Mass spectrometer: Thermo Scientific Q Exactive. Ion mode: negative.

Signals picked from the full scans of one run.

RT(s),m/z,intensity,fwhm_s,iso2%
158,244.916,2.8e4,4,-
158,326.111,2.8e4,13,-
158,171.832,1.4e5,7,-
158,158.847,1.2e5,11,-
158,213.052,9.5e4,11,-
158,145.014,6.8e4,12,-
158,173.829,5.5e4,8,-
158,130.992,5.0e4,6,-
158,250.048,4.7e4,5,-
158,242.042,4.6e4,19,-
158,253.217,4.4e4,134,-
158,191.858,4.1e4,5,-
158,210.842,4.0e4,9,-
158,216.088,3.7e4,5,-
158,252.045,3.6e4,2,-
158,170.082,3.3e4,38,-
158,282.985,2.9e4,3,-
159,140.963,2.3e5,5,-
159,172.842,1.6e5,5,-
159,174.839,1.5e5,6,-
159,154.869,1.0e5,7,-
159,157.863,8.9e4,7,-
159,171.831,8.0e4,8,-
159,156.866,6.9e4,7,-
159,304.236,3.1e4,17,-
159,329.923,3.0e4,6,-
159,162.020,2.9e4,34,-
159,330.919,1.3e5,8,-
159,151.874,3.9e4,6,-
159,162.982,3.0e4,34,-
159,312.908,2.8e4,4,-
160,193.815,2.9e5,8,-
160,126.905,2.9e5,6,-
160,114.020,7.8e4,179,-
160,176.836,5.0e4,5,-
160,199.895,3.1e4,5,-
161,203.799,6.1e4,8,-
161,177.845,4.5e4,9,-
161,418.325,4.0e4,21,-
161,228.026,3.8e4,23,-
